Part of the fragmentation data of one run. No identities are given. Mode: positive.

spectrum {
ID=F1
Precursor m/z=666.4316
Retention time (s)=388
m/z,Rel. Int. [%]
184.072,100
666.439,65
337.098,41
664.445,35
420.259,22
166.059,22
410.336,21
363.255,20
295.195,18
301.178,18
}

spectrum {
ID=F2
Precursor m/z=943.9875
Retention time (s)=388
m/z,Rel. Int. [%]
943.987,100
941.577,20
265.184,20
429.179,19
341.115,16
942.477,15
289.017,14
325.237,13
307.015,12
251.057,12
}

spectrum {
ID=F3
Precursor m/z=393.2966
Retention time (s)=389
m/z,Rel. Int. [%]
393.296,100
83.089,11
267.172,11
268.063,9
353.274,9
277.142,8
152.080,8
187.149,8
352.201,7
326.155,7
}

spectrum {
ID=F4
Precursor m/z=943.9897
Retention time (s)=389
m/z,Rel. Int. [%]
943.987,100
387.223,21
155.104,19
527.337,19
356.247,17
269.001,17
331.107,17
417.318,16
805.355,15
201.128,15
}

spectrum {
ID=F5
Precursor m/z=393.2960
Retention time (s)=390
m/z,Rel. Int. [%]
393.298,100
167.035,18
347.188,13
365.185,12
133.086,12
93.073,11
225.128,9
225.065,9
311.167,8
327.155,8
}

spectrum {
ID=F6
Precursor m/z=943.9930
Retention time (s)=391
m/z,Rel. Int. [%]
943.999,100
527.262,9
910.432,9
349.076,9
653.397,8
238.154,7
234.029,7
320.231,7
468.328,7
686.405,7
}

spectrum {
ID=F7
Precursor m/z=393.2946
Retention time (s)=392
m/z,Rel. Int. [%]
393.292,100
103.066,10
167.036,9
111.079,9
330.176,9
309.149,9
261.040,9
350.988,8
247.152,8
223.004,8
}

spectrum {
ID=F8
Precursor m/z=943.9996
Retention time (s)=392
m/z,Rel. Int. [%]
943.998,100
423.226,15
800.404,13
643.360,13
357.224,12
227.129,11
421.217,11
591.340,11
285.076,11
503.256,10
}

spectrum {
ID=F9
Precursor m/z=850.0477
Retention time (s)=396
m/z,Rel. Int. [%]
808.000,100
850.050,55
675.982,24
809.002,22
563.967,12
340.928,9
655.982,9
431.940,8
212.921,8
291.213,7
}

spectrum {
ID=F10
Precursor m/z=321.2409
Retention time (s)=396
m/z,Rel. Int. [%]
321.245,100
105.075,19
161.934,19
88.967,18
263.092,18
287.231,16
281.118,15
303.063,13
298.077,12
319.228,11
}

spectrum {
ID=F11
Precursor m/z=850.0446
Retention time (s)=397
m/z,Rel. Int. [%]
808.005,100
850.040,53
809.001,29
675.980,16
695.985,13
563.977,7
642.473,7
291.939,6
431.939,6
227.926,6
}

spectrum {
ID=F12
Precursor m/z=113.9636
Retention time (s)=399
m/z,Rel. Int. [%]
113.962,100
101.005,44
108.071,19
}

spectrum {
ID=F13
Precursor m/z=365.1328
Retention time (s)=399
m/z,Rel. Int. [%]
365.133,100
307.224,16
363.256,16
363.191,12
133.103,12
251.034,12
216.998,11
319.171,11
265.102,10
341.162,9
}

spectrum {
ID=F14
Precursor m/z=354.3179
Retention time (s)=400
m/z,Rel. Int. [%]
331.305,100
354.323,44
230.130,30
324.317,27
332.306,27
352.203,26
253.252,24
311.145,22
149.095,20
313.292,20
}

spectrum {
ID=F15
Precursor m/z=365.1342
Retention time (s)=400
m/z,Rel. Int. [%]
365.136,100
99.118,16
135.075,13
241.036,12
209.027,12
342.180,11
253.102,10
363.302,8
348.131,7
341.060,7
}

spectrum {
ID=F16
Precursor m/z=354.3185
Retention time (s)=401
m/z,Rel. Int. [%]
331.298,100
95.093,60
313.288,48
332.311,36
124.083,31
229.157,31
230.135,31
235.057,29
97.045,29
211.078,29
}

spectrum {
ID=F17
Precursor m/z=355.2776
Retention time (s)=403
m/z,Rel. Int. [%]
355.281,100
331.295,17
167.139,12
117.070,12
229.082,12
332.307,12
271.226,11
137.126,10
285.174,9
336.326,9
}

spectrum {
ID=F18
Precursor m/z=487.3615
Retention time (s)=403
m/z,Rel. Int. [%]
169.156,100
189.166,85
485.311,85
133.098,77
220.032,65
469.354,62
454.340,57
193.082,54
296.208,54
367.123,52
}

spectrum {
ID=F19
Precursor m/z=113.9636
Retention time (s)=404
m/z,Rel. Int. [%]
114.090,100
113.964,92
112.967,57
114.031,54
}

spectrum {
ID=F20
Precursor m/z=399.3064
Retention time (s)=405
m/z,Rel. Int. [%]
399.301,100
397.213,17
373.836,15
338.104,15
252.125,13
177.132,13
139.034,12
239.156,11
177.164,11
328.888,9
}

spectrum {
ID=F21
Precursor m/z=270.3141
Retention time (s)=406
m/z,Rel. Int. [%]
270.312,100
111.089,13
246.955,11
267.039,11
157.936,10
245.966,9
253.221,8
228.957,6
229.022,4
}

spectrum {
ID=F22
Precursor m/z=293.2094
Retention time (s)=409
m/z,Rel. Int. [%]
189.125,100
109.063,94
208.984,86
271.054,80
95.082,78
257.154,72
147.115,67
252.976,61
207.985,59
222.964,52
}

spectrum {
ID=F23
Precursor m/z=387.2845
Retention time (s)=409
m/z,Rel. Int. [%]
387.288,100
259.194,15
165.089,13
369.273,10
247.247,9
367.169,9
385.276,9
244.913,9
288.210,9
313.075,8
}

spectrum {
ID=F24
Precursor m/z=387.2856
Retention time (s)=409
m/z,Rel. Int. [%]
387.284,100
385.264,17
225.216,11
147.065,11
335.181,10
239.232,10
349.204,9
371.185,9
367.009,9
223.067,8
}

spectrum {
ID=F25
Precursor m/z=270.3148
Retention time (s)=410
m/z,Rel. Int. [%]
270.312,100
90.978,31
237.229,22
229.211,18
202.006,17
208.008,17
254.254,15
195.098,13
233.153,12
216.827,6
}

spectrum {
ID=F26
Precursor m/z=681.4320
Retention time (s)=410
m/z,Rel. Int. [%]
681.434,100
679.411,5
228.133,5
398.365,4
663.437,4
333.168,4
221.017,4
305.170,4
479.261,4
233.195,3
}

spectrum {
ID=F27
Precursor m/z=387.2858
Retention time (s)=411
m/z,Rel. Int. [%]
387.287,100
333.173,7
299.058,5
147.065,5
349.158,4
371.318,4
363.186,4
189.110,3
274.210,3
364.207,3
}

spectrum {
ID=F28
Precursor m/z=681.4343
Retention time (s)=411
m/z,Rel. Int. [%]
681.438,100
295.222,15
281.182,11
146.109,10
276.117,10
361.228,9
365.139,9
679.482,9
267.174,8
343.203,8
}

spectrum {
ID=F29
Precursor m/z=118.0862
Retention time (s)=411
m/z,Rel. Int. [%]
118.088,100
98.949,12
}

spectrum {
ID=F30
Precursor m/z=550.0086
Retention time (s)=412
m/z,Rel. Int. [%]
547.366,100
548.387,47
265.152,43
298.338,42
531.365,42
266.016,40
322.846,38
313.273,36
268.066,35
163.074,34
}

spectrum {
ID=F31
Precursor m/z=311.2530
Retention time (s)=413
m/z,Rel. Int. [%]
311.251,100
263.247,14
199.886,14
262.876,12
193.085,12
251.236,12
253.220,11
293.217,10
275.244,9
309.194,8
}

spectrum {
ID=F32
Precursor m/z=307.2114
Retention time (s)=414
m/z,Rel. Int. [%]
223.111,100
171.013,90
239.114,78
155.017,69
289.201,68
305.129,62
291.201,46
249.151,45
171.794,16
}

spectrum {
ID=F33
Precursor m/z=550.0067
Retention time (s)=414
m/z,Rel. Int. [%]
371.223,100
115.959,76
259.942,74
508.971,73
224.100,63
526.984,58
217.148,55
547.405,53
453.939,51
203.178,49
}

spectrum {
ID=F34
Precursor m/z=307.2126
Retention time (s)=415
m/z,Rel. Int. [%]
307.212,100
171.018,48
239.121,25
153.004,15
223.128,15
107.083,13
247.097,13
303.192,12
209.150,11
265.179,10
}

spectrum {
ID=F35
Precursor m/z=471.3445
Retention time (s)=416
m/z,Rel. Int. [%]
471.342,100
447.272,20
469.331,18
283.200,16
255.174,15
311.245,12
311.150,12
202.129,11
227.142,11
395.306,11
}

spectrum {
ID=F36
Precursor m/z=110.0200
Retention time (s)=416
m/z,Rel. Int. [%]
82.939,100
87.006,86
}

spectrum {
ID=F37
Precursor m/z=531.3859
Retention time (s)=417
m/z,Rel. Int. [%]
531.381,100
529.345,20
127.114,17
193.119,14
107.087,13
97.066,13
249.224,12
245.140,12
282.013,12
268.217,11
}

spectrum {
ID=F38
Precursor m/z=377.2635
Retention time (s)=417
m/z,Rel. Int. [%]
377.259,100
137.099,16
281.048,14
304.053,13
134.108,13
301.165,13
313.144,13
176.995,12
262.179,10
315.163,10
}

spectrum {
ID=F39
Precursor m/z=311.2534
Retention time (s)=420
m/z,Rel. Int. [%]
309.203,100
163.071,95
309.123,91
149.132,89
165.163,88
271.275,88
277.222,81
270.135,73
94.074,70
309.322,70
}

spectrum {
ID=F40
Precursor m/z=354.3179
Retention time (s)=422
m/z,Rel. Int. [%]
354.323,100
331.309,45
332.305,36
352.308,28
230.143,26
248.132,21
93.069,20
165.094,19
167.182,17
352.195,15
}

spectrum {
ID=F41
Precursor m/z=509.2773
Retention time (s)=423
m/z,Rel. Int. [%]
509.284,100
235.135,11
245.157,9
453.219,8
433.292,7
191.028,6
377.176,6
249.107,5
139.038,5
111.077,5
}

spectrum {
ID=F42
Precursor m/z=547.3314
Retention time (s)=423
m/z,Rel. Int. [%]
487.297,100
488.300,39
375.171,38
319.111,22
431.235,20
376.173,20
547.335,17
432.238,16
545.356,16
183.070,11
}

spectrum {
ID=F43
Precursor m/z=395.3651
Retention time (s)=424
m/z,Rel. Int. [%]
395.362,100
393.300,94
173.139,23
176.149,22
199.148,22
93.067,21
241.185,21
193.010,20
351.247,20
393.205,20
}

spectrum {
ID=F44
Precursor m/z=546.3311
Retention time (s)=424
m/z,Rel. Int. [%]
375.168,100
487.299,90
319.112,42
376.177,29
431.235,29
505.307,18
488.309,16
143.100,15
183.123,15
133.970,14
}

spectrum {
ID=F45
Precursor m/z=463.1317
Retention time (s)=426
m/z,Rel. Int. [%]
299.060,100
223.062,45
225.046,41
300.060,41
373.088,37
297.085,35
298.079,32
291.154,30
275.093,27
224.065,27
}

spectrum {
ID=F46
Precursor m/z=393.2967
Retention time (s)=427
m/z,Rel. Int. [%]
393.294,100
327.171,10
213.161,9
105.069,9
162.143,8
211.128,7
149.030,6
155.015,6
122.064,6
275.194,5
}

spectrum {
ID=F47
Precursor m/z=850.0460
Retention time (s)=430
m/z,Rel. Int. [%]
808.002,100
850.047,23
563.969,17
809.000,14
675.975,14
299.927,10
655.968,8
246.922,7
847.489,7
324.921,6
}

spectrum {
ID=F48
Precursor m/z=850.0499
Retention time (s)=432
m/z,Rel. Int. [%]
807.998,100
850.047,27
809.005,20
348.972,9
675.976,8
563.964,6
165.095,5
359.945,5
431.939,5
545.942,5
}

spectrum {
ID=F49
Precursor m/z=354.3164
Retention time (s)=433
m/z,Rel. Int. [%]
354.316,100
331.303,57
113.085,19
313.284,18
123.115,17
230.137,16
193.084,14
332.300,14
237.018,14
212.975,13
}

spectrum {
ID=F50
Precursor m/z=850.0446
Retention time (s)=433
m/z,Rel. Int. [%]
807.998,100
850.043,42
808.998,20
675.993,20
563.965,13
337.945,12
359.950,12
543.959,10
431.950,9
299.920,8
}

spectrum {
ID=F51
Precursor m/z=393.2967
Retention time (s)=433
m/z,Rel. Int. [%]
393.292,100
391.168,16
181.040,11
268.125,10
374.283,10
371.849,10
377.226,7
281.168,7
391.308,7
325.162,6
}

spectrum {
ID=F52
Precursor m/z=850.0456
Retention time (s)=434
m/z,Rel. Int. [%]
808.000,100
850.050,28
675.970,12
809.003,11
543.959,10
319.930,6
339.935,6
248.915,5
247.001,5
236.967,5
}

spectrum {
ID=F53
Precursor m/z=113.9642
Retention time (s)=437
m/z,Rel. Int. [%]
113.965,100
108.958,37
}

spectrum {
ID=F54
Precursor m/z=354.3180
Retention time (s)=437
m/z,Rel. Int. [%]
331.302,100
313.298,30
354.323,27
349.308,25
332.305,23
131.088,18
147.089,18
121.069,15
241.081,14
293.281,14
}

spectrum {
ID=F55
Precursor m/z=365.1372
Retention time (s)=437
m/z,Rel. Int. [%]
365.136,100
363.295,11
299.143,9
363.250,7
306.252,6
361.198,6
259.315,3
}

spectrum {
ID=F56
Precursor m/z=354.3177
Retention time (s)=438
m/z,Rel. Int. [%]
354.319,100
331.297,46
313.294,23
332.301,18
310.303,15
111.065,13
332.159,10
175.117,9
333.298,8
337.211,8
}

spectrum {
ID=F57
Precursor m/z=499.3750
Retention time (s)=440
m/z,Rel. Int. [%]
499.374,100
497.357,50
497.232,31
327.155,30
441.215,26
184.074,25
191.108,24
324.263,24
203.055,21
497.263,18
}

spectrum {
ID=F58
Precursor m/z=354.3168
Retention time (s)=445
m/z,Rel. Int. [%]
331.302,100
354.316,98
242.285,29
332.305,20
243.283,19
352.327,17
333.294,12
349.319,12
230.137,10
111.036,9
}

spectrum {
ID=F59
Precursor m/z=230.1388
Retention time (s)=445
m/z,Rel. Int. [%]
230.135,100
85.024,25
156.983,23
206.030,12
228.229,6
206.893,4
}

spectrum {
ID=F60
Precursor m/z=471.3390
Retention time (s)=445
m/z,Rel. Int. [%]
471.341,100
175.075,16
180.104,14
217.189,12
469.319,11
170.116,11
455.317,10
335.796,10
369.243,9
222.141,9
}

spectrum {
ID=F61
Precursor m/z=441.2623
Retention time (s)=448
m/z,Rel. Int. [%]
441.258,100
437.361,33
221.155,23
199.151,21
200.064,18
423.318,17
187.149,16
275.198,16
277.243,16
315.268,16
}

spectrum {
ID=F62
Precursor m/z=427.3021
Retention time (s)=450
m/z,Rel. Int. [%]
427.305,100
425.291,45
93.069,21
369.163,16
111.123,15
257.198,14
411.371,13
195.173,11
293.136,11
425.189,10
}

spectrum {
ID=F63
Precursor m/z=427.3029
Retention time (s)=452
m/z,Rel. Int. [%]
427.307,100
425.302,29
109.103,25
225.090,21
143.087,17
425.367,16
99.043,15
117.960,15
379.254,13
425.232,13
}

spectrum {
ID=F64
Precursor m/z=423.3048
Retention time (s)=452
m/z,Rel. Int. [%]
423.301,100
405.341,19
199.143,17
95.971,17
123.042,17
277.857,16
421.227,15
293.214,12
277.006,12
309.166,10
}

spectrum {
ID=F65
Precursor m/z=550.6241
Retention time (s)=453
m/z,Rel. Int. [%]
550.626,100
298.349,11
97.063,4
177.085,4
279.988,4
235.127,4
133.089,4
249.117,4
247.944,4
337.232,3
}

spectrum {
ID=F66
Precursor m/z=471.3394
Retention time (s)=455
m/z,Rel. Int. [%]
471.342,100
469.326,8
293.285,8
95.088,7
401.303,7
136.118,7
265.137,7
455.305,7
325.176,7
229.196,6
}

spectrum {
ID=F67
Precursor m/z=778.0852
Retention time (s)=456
m/z,Rel. Int. [%]
693.989,100
449.950,25
736.053,22
267.179,22
694.994,22
653.416,20
775.481,19
325.195,19
774.587,19
243.138,18
}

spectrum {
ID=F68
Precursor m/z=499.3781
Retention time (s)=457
m/z,Rel. Int. [%]
499.383,100
379.338,50
497.357,47
191.179,33
497.312,31
175.152,29
83.062,27
439.344,26
263.162,23
187.145,21
}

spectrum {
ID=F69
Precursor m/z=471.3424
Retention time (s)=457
m/z,Rel. Int. [%]
471.339,100
99.047,21
272.250,18
248.078,15
231.104,14
171.103,14
231.170,14
297.244,14
191.101,13
469.310,13
}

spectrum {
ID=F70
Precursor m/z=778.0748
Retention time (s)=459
m/z,Rel. Int. [%]
693.994,100
736.033,71
778.084,54
695.014,43
305.148,40
235.108,35
137.132,31
232.098,31
329.235,28
405.333,28
}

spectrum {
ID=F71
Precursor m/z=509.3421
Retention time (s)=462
m/z,Rel. Int. [%]
203.177,100
487.397,91
225.142,90
447.107,86
447.343,86
365.138,84
285.229,82
507.340,79
89.062,77
321.130,75
}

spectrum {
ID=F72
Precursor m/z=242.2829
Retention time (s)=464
m/z,Rel. Int. [%]
242.280,100
122.106,12
201.023,7
201.201,7
}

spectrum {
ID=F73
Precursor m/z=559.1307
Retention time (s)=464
m/z,Rel. Int. [%]
559.131,100
373.107,27
215.132,19
252.958,19
153.103,18
285.140,17
107.089,17
197.136,17
167.065,15
227.031,15
}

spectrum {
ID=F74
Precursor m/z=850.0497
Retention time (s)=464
m/z,Rel. Int. [%]
808.000,100
850.048,51
809.011,18
675.985,17
655.969,10
139.073,8
847.535,8
267.008,7
847.579,7
310.175,6
}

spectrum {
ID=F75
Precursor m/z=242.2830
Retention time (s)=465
m/z,Rel. Int. [%]
242.284,100
241.103,9
242.585,5
242.727,5
}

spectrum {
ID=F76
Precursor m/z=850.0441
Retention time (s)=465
m/z,Rel. Int. [%]
807.999,100
850.038,47
808.994,27
543.959,16
675.973,13
847.552,11
225.955,8
333.193,7
308.114,7
220.971,7
}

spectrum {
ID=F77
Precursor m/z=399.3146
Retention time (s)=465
m/z,Rel. Int. [%]
143.071,100
125.057,59
240.241,30
239.229,29
325.139,29
97.061,26
297.307,24
235.166,24
113.060,24
328.148,24
}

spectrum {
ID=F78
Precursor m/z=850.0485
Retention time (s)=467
m/z,Rel. Int. [%]
807.998,100
850.054,28
675.975,19
809.009,15
563.958,11
319.936,8
848.537,7
211.138,7
543.963,6
847.574,5
}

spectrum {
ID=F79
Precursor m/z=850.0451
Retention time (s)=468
m/z,Rel. Int. [%]
807.998,100
850.047,42
675.983,15
808.997,15
523.952,9
227.940,8
317.935,8
436.955,8
592.045,8
348.974,7
}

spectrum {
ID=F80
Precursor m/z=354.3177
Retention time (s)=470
m/z,Rel. Int. [%]
354.313,100
331.299,44
313.297,22
332.307,14
223.215,13
314.288,12
230.137,12
99.064,12
97.048,12
95.013,11
}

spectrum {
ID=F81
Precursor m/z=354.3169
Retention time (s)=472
m/z,Rel. Int. [%]
354.312,100
331.299,81
332.303,56
126.096,22
135.085,21
131.090,18
190.168,18
177.132,16
153.113,15
277.247,15
}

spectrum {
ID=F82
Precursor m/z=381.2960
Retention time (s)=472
m/z,Rel. Int. [%]
381.301,100
121.102,16
239.148,13
155.106,12
132.083,12
127.151,9
345.247,7
288.049,6
379.240,5
377.279,4
}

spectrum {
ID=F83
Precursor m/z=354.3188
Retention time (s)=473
m/z,Rel. Int. [%]
354.317,100
331.301,97
332.302,44
131.089,23
313.284,21
333.302,17
310.307,14
118.078,13
77.004,11
261.225,11
}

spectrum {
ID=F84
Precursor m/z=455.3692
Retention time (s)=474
m/z,Rel. Int. [%]
455.368,100
110.106,32
107.086,16
97.103,16
385.211,14
148.121,14
199.131,14
452.364,13
173.159,11
435.351,11
}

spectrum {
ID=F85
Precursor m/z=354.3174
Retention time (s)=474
m/z,Rel. Int. [%]
331.303,100
354.318,75
332.308,70
313.293,24
207.137,17
117.077,16
147.081,16
103.059,15
98.055,15
107.090,14
}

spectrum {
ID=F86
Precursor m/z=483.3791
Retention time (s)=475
m/z,Rel. Int. [%]
481.364,100
149.134,84
143.068,77
215.181,63
201.110,56
228.977,47
167.108,45
364.275,44
227.132,40
191.100,38
}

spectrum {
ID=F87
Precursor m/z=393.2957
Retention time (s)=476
m/z,Rel. Int. [%]
393.294,100
191.109,7
189.164,5
173.129,5
215.180,5
193.076,5
333.234,4
351.286,4
279.146,4
260.073,3
}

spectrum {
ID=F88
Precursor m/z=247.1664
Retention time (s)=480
m/z,Rel. Int. [%]
124.087,100
247.163,71
165.109,20
93.074,14
117.095,13
206.133,9
163.827,3
}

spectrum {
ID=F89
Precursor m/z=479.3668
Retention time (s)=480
m/z,Rel. Int. [%]
479.364,100
223.128,69
477.352,37
207.060,22
163.108,22
111.120,20
369.353,18
107.083,16
463.371,16
137.094,15
}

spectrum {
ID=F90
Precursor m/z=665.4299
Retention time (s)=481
m/z,Rel. Int. [%]
665.428,100
663.435,54
311.293,47
663.487,33
183.126,30
506.288,29
214.083,26
435.258,25
275.117,25
175.148,24
}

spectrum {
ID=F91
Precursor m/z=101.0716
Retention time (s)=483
m/z,Rel. Int. [%]
101.071,100
}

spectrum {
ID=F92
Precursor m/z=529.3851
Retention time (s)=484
m/z,Rel. Int. [%]
163.150,100
527.378,81
213.163,79
249.180,78
187.150,76
201.168,74
153.090,67
171.111,66
124.128,56
191.103,54
}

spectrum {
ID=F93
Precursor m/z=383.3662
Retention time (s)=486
m/z,Rel. Int. [%]
383.370,100
215.182,45
174.138,29
261.253,27
125.092,26
147.116,26
189.114,26
170.091,24
193.075,22
166.163,21
}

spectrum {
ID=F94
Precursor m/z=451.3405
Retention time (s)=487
m/z,Rel. Int. [%]
451.339,100
449.321,22
153.049,13
233.156,13
405.312,10
169.158,9
95.050,9
165.096,9
229.120,9
179.109,9
}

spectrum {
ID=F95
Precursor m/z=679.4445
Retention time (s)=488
m/z,Rel. Int. [%]
679.447,100
117.090,78
175.132,68
311.290,63
677.458,54
233.179,50
176.135,36
225.166,32
518.298,32
619.446,32
}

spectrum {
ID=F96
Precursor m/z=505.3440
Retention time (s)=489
m/z,Rel. Int. [%]
505.347,100
503.362,7
195.148,5
251.128,4
463.367,4
502.361,4
410.232,3
223.132,3
257.224,3
384.305,3
}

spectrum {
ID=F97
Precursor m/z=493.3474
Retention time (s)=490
m/z,Rel. Int. [%]
493.350,100
191.107,20
209.129,16
161.093,11
241.222,11
195.037,11
353.216,9
192.095,9
377.266,9
413.338,9
}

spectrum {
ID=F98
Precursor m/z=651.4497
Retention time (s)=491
m/z,Rel. Int. [%]
651.442,100
649.492,23
395.201,12
439.359,9
407.242,8
233.125,8
368.356,8
303.072,8
147.108,7
649.450,7
}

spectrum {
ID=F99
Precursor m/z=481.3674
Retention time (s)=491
m/z,Rel. Int. [%]
118.097,100
161.100,73
257.220,71
195.146,66
319.291,66
225.109,64
479.384,51
189.092,50
113.057,47
477.253,39
}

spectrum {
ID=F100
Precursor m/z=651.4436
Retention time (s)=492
m/z,Rel. Int. [%]
651.445,100
649.432,41
311.297,13
337.104,11
394.226,6
409.347,6
648.389,6
123.061,5
397.225,5
634.408,5
}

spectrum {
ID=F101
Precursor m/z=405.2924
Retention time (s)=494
m/z,Rel. Int. [%]
405.295,100
149.062,13
81.070,12
193.116,9
155.147,8
123.083,7
271.101,7
323.282,7
95.086,7
403.189,7
}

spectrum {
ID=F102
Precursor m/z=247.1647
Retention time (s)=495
m/z,Rel. Int. [%]
124.087,100
247.162,56
165.108,14
207.141,14
}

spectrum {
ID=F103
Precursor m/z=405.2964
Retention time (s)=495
m/z,Rel. Int. [%]
405.296,100
195.116,19
303.159,17
149.060,15
159.121,13
213.033,12
193.011,11
367.133,9
}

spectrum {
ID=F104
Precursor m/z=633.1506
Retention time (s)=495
m/z,Rel. Int. [%]
633.147,100
631.422,33
371.109,29
357.066,26
111.083,17
248.991,17
373.105,16
281.236,16
374.093,15
630.432,15
}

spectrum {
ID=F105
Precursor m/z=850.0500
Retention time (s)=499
m/z,Rel. Int. [%]
808.002,100
850.057,25
808.998,18
675.969,15
328.960,9
847.587,9
543.971,8
451.957,6
848.499,6
326.304,6
}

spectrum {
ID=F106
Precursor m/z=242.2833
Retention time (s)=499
m/z,Rel. Int. [%]
242.282,100
101.023,12
}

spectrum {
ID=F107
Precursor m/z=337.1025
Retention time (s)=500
m/z,Rel. Int. [%]
337.101,100
169.197,8
321.319,8
240.273,7
237.146,6
121.098,5
97.100,5
335.195,4
163.147,3
205.192,3
}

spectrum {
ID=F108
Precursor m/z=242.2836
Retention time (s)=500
m/z,Rel. Int. [%]
242.283,100
223.133,7
}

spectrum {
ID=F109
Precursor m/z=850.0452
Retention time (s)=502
m/z,Rel. Int. [%]
807.998,100
850.045,50
809.008,18
675.980,14
847.569,10
228.911,7
583.981,7
543.978,6
337.114,5
195.120,5
}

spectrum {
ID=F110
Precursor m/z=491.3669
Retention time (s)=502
m/z,Rel. Int. [%]
491.371,100
489.349,69
235.131,35
233.112,27
236.131,22
489.238,14
159.114,12
453.356,12
217.119,10
489.268,10
}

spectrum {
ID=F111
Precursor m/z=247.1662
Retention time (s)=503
m/z,Rel. Int. [%]
124.086,100
247.169,59
110.062,10
98.918,7
165.109,5
}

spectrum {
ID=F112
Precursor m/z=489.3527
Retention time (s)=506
m/z,Rel. Int. [%]
489.351,100
233.111,30
235.128,12
189.169,8
189.084,7
100.114,6
397.351,6
371.278,5
293.210,5
223.130,5
}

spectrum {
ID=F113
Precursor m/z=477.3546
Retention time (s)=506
m/z,Rel. Int. [%]
477.357,100
475.332,20
155.149,10
165.125,10
201.132,10
432.276,9
433.126,8
460.287,8
175.073,7
127.064,7
}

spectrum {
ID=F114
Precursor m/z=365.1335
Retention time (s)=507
m/z,Rel. Int. [%]
365.138,100
339.977,17
321.169,13
363.214,12
277.145,10
}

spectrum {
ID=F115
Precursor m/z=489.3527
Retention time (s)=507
m/z,Rel. Int. [%]
233.114,100
489.352,83
173.095,12
161.135,11
199.139,11
97.065,11
234.133,11
487.336,10
235.127,10
209.110,9
}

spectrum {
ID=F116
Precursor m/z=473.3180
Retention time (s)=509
m/z,Rel. Int. [%]
473.317,100
249.070,48
417.256,42
361.198,38
305.128,27
471.327,19
213.113,15
250.066,13
99.042,12
191.103,11
}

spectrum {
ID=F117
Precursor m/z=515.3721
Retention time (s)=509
m/z,Rel. Int. [%]
515.369,100
513.354,31
233.110,27
261.139,21
236.968,17
109.097,17
159.115,13
341.238,13
119.080,12
234.104,12
}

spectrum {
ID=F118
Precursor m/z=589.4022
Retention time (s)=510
m/z,Rel. Int. [%]
589.407,100
333.172,22
587.429,20
161.130,13
229.138,10
263.128,7
334.176,7
125.059,6
418.292,6
587.381,6
}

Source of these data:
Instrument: maXis
Sample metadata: run type: blank
Data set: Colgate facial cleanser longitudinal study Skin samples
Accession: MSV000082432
